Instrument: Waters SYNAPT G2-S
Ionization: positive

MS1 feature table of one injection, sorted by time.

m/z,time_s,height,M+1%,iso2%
384.252,823,4.4e2,-,-
685.173,823,6.7e2,-,-
760.193,823,3.7e2,-,-
255.129,824,6.3e2,-,-
236.055,824,5.5e2,-,-
501.034,824,5.2e2,-,-
269.107,824,5.5e2,-,-
686.176,824,3.8e2,-,-
458.454,824,4.6e2,-,-
759.195,825,3.8e2,-,-
251.030,825,7.9e2,-,-
136.010,825,5.1e2,-,-
298.168,825,4.9e2,-,-
364.275,826,3.7e2,-,-
249.070,826,7.0e2,-,-
427.289,826,4.1e2,-,-
324.182,827,5.9e2,-,-
758.194,827,4.4e2,-,-
364.176,827,4.2e2,-,-
107.015,827,4.0e2,-,-
343.270,829,4.0e2,-,-
251.032,829,4.4e2,-,-
93.000,831,6.2e2,-,-
249.067,833,5.1e2,-,-
444.041,834,3.7e2,-,-
361.352,834,4.2e2,-,-
236.056,834,4.7e2,-,-
300.230,834,5.0e2,-,-
324.184,834,4.9e2,-,-
236.059,835,3.8e2,-,-
262.054,835,3.7e2,-,-
337.090,835,5.1e2,-,-
212.091,835,4.4e2,-,-
361.080,835,8.0e2,-,-
611.156,836,4.5e2,-,-
334.324,836,4.4e2,-,-
349.100,836,5.9e2,-,-
760.189,836,4.8e2,-,-
470.328,836,4.1e2,-,-
269.107,837,5.9e2,-,-
236.056,837,5.1e2,-,-
337.083,837,4.8e2,-,-
161.048,837,5.2e2,-,-
686.170,837,5.8e2,-,-
129.034,837,8.6e2,-,-
341.211,838,4.9e2,-,-
684.172,838,8.0e2,-,-
610.155,838,5.7e2,-,-
458.454,838,3.8e2,-,-
499.036,839,5.8e2,-,-
686.171,839,5.3e2,-,-
832.202,839,4.2e2,-,-
238.020,839,3.9e2,-,-
354.158,839,4.8e2,-,-
194.972,839,3.8e2,-,-
324.183,839,3.9e2,-,-
364.787,839,3.7e2,-,-
251.027,839,7.6e2,-,-
163.038,839,4.5e2,-,-
136.009,840,5.2e2,-,-
760.182,840,4.8e2,-,-
610.160,843,4.3e2,-,-
269.108,844,5.0e2,-,-
367.220,844,4.2e2,-,-
759.184,844,5.1e2,-,-
279.128,844,5.0e2,-,-
364.175,845,3.8e2,-,-
384.249,845,5.0e2,-,-
147.044,845,4.4e2,-,-
758.186,846,7.3e2,-,-
236.052,846,3.6e2,-,-
101.004,847,3.9e2,-,-
249.069,847,8.5e2,-,-
611.161,847,4.3e2,-,-
336.992,847,6.6e2,-,-
236.056,847,5.9e2,-,-
758.194,847,4.5e2,-,-
132.015,847,4.1e2,-,-
136.010,848,6.5e2,-,-
219.008,848,4.5e2,-,-
611.153,848,3.6e2,-,-
364.272,848,3.7e2,-,-
444.040,848,6.6e2,-,-
238.020,848,4.7e2,-,-
458.453,848,3.7e2,-,-
295.122,849,3.6e2,-,-
760.188,849,4.5e2,-,-
297.137,850,7.4e2,-,-
349.101,850,5.8e2,28,-
361.081,852,6.5e2,-,-
163.039,852,4.4e2,-,-
759.187,852,5.4e2,-,-
278.710,852,4.4e2,-,-
407.319,852,3.7e2,-,-
136.012,852,4.9e2,-,-
501.039,852,4.8e2,-,-
497.039,853,5.9e2,-,-
255.027,854,3.7e2,-,-
611.158,854,3.6e2,-,-
297.141,856,4.1e2,-,-
376.951,856,4.5e2,-,-
93.000,856,7.9e2,-,-
101.005,856,4.3e2,-,-
321.751,856,4.0e2,-,-
79.054,856,4.0e2,-,-
117.999,856,3.9e2,-,-
147.044,857,4.1e2,-,-
444.038,857,5.0e2,-,-
686.176,857,3.7e2,-,-
300.231,858,3.7e2,-,-
687.173,858,3.8e2,-,-
684.172,858,8.2e2,-,-
334.326,859,4.0e2,-,-
361.354,859,4.2e2,-,-
101.004,859,4.0e2,-,-
427.290,860,4.6e2,-,-
448.033,860,3.9e2,-,-
103.020,860,7.4e2,-,-
349.100,860,6.6e2,-,-
107.015,862,4.6e2,-,-
178.055,862,5.4e2,-,-
385.796,862,3.7e2,-,-
81.070,862,6.3e2,-,-
470.330,862,4.4e2,-,-
249.069,862,8.1e2,-,-
269.108,862,5.4e2,-,-
298.169,862,5.3e2,-,-
62.990,862,3.9e2,-,-
324.183,863,7.1e2,-,-
251.028,863,6.6e2,-,-
536.141,864,4.0e2,-,-
686.170,864,3.7e2,-,-
173.059,864,5.3e2,-,-
361.083,865,6.8e2,-,-
238.018,865,4.4e2,-,-
137.004,865,3.8e2,-,-
610.158,866,5.5e2,-,-
361.080,866,6.7e2,-,-
384.252,866,3.8e2,-,-
161.048,866,4.7e2,-,-
497.034,866,4.7e2,-,-
349.102,867,5.5e2,-,-
136.009,867,5.4e2,-,-
686.168,867,4.2e2,64,-
230.099,867,6.5e2,-,-
341.209,867,5.4e2,-,-
136.011,867,7.5e2,-,-
760.186,870,4.0e2,-,-
236.057,870,6.9e2,-,-
497.040,870,5.3e2,-,-
251.025,870,6.1e2,-,-
364.275,872,4.8e2,-,-
361.351,872,4.3e2,-,-
300.231,872,4.2e2,-,-
758.191,872,4.2e2,-,-
324.183,873,4.4e2,-,-
281.146,874,3.9e2,-,-
337.080,874,3.6e2,-,-
448.031,874,4.7e2,-,-
349.100,875,5.2e2,21,-
255.129,875,4.8e2,-,-
136.009,875,4.9e2,-,-
163.039,876,4.0e2,-,-
342.755,876,3.8e2,-,-
499.037,876,7.4e2,-,-
178.055,876,5.2e2,-,-
611.159,876,5.1e2,-,-
367.223,876,4.0e2,-,-
278.711,876,3.8e2,-,-
361.080,877,7.3e2,30,-
501.036,877,3.9e2,-,-
262.055,878,3.7e2,-,-
178.058,878,4.2e2,-,-
103.020,879,7.2e2,-,-
194.972,879,4.2e2,-,-
611.163,879,3.9e2,-,-
263.099,880,7.0e2,-,-
501.031,880,5.5e2,-,-
758.192,880,4.8e2,-,-
343.270,880,4.5e2,-,-
458.451,880,4.5e2,-,-
129.034,884,7.2e2,-,-
269.108,885,4.9e2,-,-
281.142,885,4.7e2,-,-
62.990,885,4.1e2,-,-
178.057,885,3.9e2,-,-
298.169,885,4.4e2,-,-
501.035,885,4.7e2,-,-
71.049,886,6.6e2,-,-
338.038,886,3.9e2,-,-
497.035,887,5.0e2,-,-
132.016,887,3.7e2,-,-
324.184,887,6.1e2,-,-
343.270,887,4.4e2,-,-
238.018,887,4.0e2,-,-
470.330,888,4.4e2,-,-
337.083,888,7.1e2,-,-
300.229,888,3.9e2,-,-
101.005,889,3.8e2,-,-
685.178,889,5.1e2,-,-
337.086,889,5.5e2,-,-
212.089,889,5.1e2,-,-
501.034,890,7.2e2,-,-
367.224,890,4.0e2,-,-
758.190,890,5.8e2,78,-
337.080,890,4.6e2,-,-
269.107,890,4.6e2,-,-
137.004,890,4.5e2,-,-
334.326,890,4.0e2,-,-
281.144,890,4.0e2,-,-
610.157,891,6.4e2,38,-
262.054,891,3.8e2,-,-
279.128,891,3.7e2,-,-
298.170,892,5.0e2,-,-
336.992,893,5.7e2,-,-
300.231,893,4.5e2,-,-
219.008,893,5.1e2,-,-
760.184,893,4.0e2,-,-
236.057,894,5.2e2,-,-
685.174,894,6.3e2,-,-
230.099,894,6.3e2,-,-
343.272,894,4.0e2,-,-
758.181,896,4.6e2,-,-
173.059,897,3.7e2,-,-
501.032,898,6.0e2,-,-
497.044,898,4.5e2,-,-
321.746,898,3.9e2,-,-
458.453,898,3.9e2,-,-
384.250,898,4.1e2,-,-
81.071,898,4.0e2,-,-
446.036,899,8.5e2,-,-
611.158,899,4.2e2,-,-
684.174,899,8.5e2,-,-
295.123,899,3.7e2,-,-
324.184,900,5.5e2,-,-
236.054,900,5.1e2,-,-
137.005,900,3.9e2,-,-
321.750,900,5.9e2,-,-
101.004,900,4.2e2,-,-
103.020,900,8.0e2,-,-
104.999,900,6.7e2,-,-
455.103,900,3.8e2,-,-
119.014,901,7.7e2,-,-
269.108,901,5.4e2,-,-
219.009,901,3.9e2,-,-
251.027,901,7.6e2,-,-
136.012,901,4.6e2,-,-
278.712,902,3.9e2,40,-
685.172,903,4.5e2,-,-
536.141,903,3.8e2,-,-
501.033,903,5.6e2,-,-
161.048,903,5.2e2,-,-
236.056,905,6.8e2,-,-
336.991,905,4.2e2,-,-
340.033,905,4.9e2,-,-
497.038,905,7.4e2,-,-
684.171,905,7.3e2,-,-
610.158,906,5.9e2,51,-
501.037,906,4.5e2,-,-
336.992,906,3.7e2,-,-
269.108,907,5.1e2,-,-
501.032,907,7.4e2,-,-
71.049,907,5.9e2,-,-
684.182,907,4.3e2,-,-
497.041,908,5.4e2,-,-
255.130,908,5.0e2,-,-
349.097,908,4.0e2,-,-
448.032,910,5.6e2,-,-
354.157,910,5.4e2,-,-
361.079,910,7.6e2,-,-
341.210,910,5.9e2,-,-
236.053,910,4.6e2,-,-
136.009,911,5.7e2,-,-
427.289,911,4.9e2,-,-
93.000,912,7.9e2,-,-
236.056,912,6.2e2,-,-
262.053,912,4.5e2,-,-
364.791,912,4.2e2,-,-
349.100,913,5.3e2,-,-
324.183,913,5.3e2,-,-
161.049,913,3.8e2,-,-
758.185,914,5.9e2,-,-
501.035,914,4.1e2,-,-
611.156,914,3.7e2,-,-
321.750,914,4.4e2,38,-
81.070,914,5.0e2,-,-
337.085,915,6.8e2,-,-
759.183,915,4.6e2,-,-
136.011,915,4.0e2,-,-
427.289,916,3.9e2,-,-
610.153,916,4.4e2,-,-
343.272,916,4.5e2,-,-
499.029,916,4.4e2,-,-
298.169,917,4.7e2,-,-
385.794,917,4.1e2,-,-
237.050,917,3.8e2,-,-
279.128,917,3.8e2,-,-
336.992,917,3.8e2,-,-
760.188,917,3.6e2,59,-
136.009,917,6.2e2,-,-
448.032,917,5.5e2,-,-
407.313,918,4.2e2,-,-
129.035,918,7.2e2,-,-
178.056,918,4.8e2,-,-
62.991,918,4.4e2,-,-
295.121,918,3.7e2,-,-
343.271,918,5.5e2,-,-
212.091,918,3.9e2,-,-
686.174,918,4.0e2,-,-
251.027,919,6.4e2,23,-
161.049,919,4.5e2,-,-
279.128,919,4.3e2,-,-
194.973,919,4.0e2,-,-
342.753,919,3.8e2,-,-
269.106,920,6.3e2,-,-
79.054,920,5.4e2,-,-
444.038,920,7.4e2,-,-
684.165,921,6.1e2,-,-
173.059,921,3.9e2,-,-
495.043,924,4.0e2,-,-
361.084,925,4.9e2,-,-
458.453,925,3.7e2,-,-
349.101,925,6.5e2,-,-
132.014,925,4.8e2,-,-
295.122,925,4.2e2,-,-
238.017,926,4.0e2,-,-
255.129,926,4.3e2,-,-
686.166,926,4.2e2,-,-
321.235,926,4.1e2,-,-
251.027,926,6.4e2,-,-
758.185,926,5.3e2,-,-
685.171,926,4.8e2,-,-
341.209,927,6.2e2,-,-
321.750,927,6.1e2,-,-
297.137,927,5.7e2,-,-
442.040,927,4.1e2,-,-
281.143,927,4.1e2,-,-
136.011,927,4.1e2,-,-
334.326,927,3.9e2,-,-
364.274,927,4.5e2,-,-
361.352,927,4.1e2,-,-
161.047,928,4.9e2,-,-
427.287,929,4.8e2,-,-
337.084,929,5.2e2,-,-
230.101,929,4.7e2,-,-
503.029,929,4.5e2,-,-
470.329,929,4.4e2,-,-
501.035,929,5.3e2,-,-
136.008,929,5.7e2,-,-
760.185,929,4.6e2,67,-
129.034,930,7.8e2,-,-
444.043,930,5.2e2,-,-
298.171,930,3.9e2,-,-
238.017,930,3.6e2,-,-
713.031,930,4.2e2,-,-
446.029,930,3.7e2,-,-
444.038,931,7.0e2,-,-
136.011,931,4.0e2,-,-
300.229,932,4.7e2,-,-
212.088,932,6.0e2,-,-
178.055,933,6.3e2,-,-
81.070,933,4.2e2,-,-
297.135,933,5.6e2,-,-
136.008,933,5.0e2,-,-
343.269,933,4.5e2,-,-
458.452,933,4.1e2,-,-
361.085,937,5.7e2,-,-
514.509,937,5.1e2,-,-
501.032,937,8.3e2,-,-
470.329,937,3.7e2,-,-
361.352,937,4.7e2,-,-
685.171,938,8.5e2,-,-
298.168,938,4.5e2,-,-
337.084,938,4.7e2,-,-
269.108,938,4.5e2,-,-
178.057,939,4.1e2,-,-
321.748,939,3.9e2,-,-
251.025,939,4.7e2,-,-
610.150,939,6.8e2,-,-
337.088,940,4.5e2,-,-
611.161,940,5.8e2,-,-
251.027,940,6.0e2,-,-
136.008,941,5.7e2,-,-
236.056,942,4.7e2,-,-
427.288,942,4.4e2,-,-
384.248,942,4.3e2,-,-
354.158,943,5.0e2,-,-
103.019,943,6.7e2,-,-
300.231,944,5.0e2,29,-
833.202,944,4.3e2,-,-
230.099,944,7.5e2,-,-
515.514,944,4.4e2,-,-
279.128,945,4.3e2,-,-
536.140,945,6.4e2,-,-
486.483,945,4.8e2,-,-
442.039,946,3.7e2,-,-
613.155,947,4.5e2,29,-
391.038,947,4.6e2,-,-
537.147,950,4.1e2,-,-
337.084,950,4.8e2,28,-
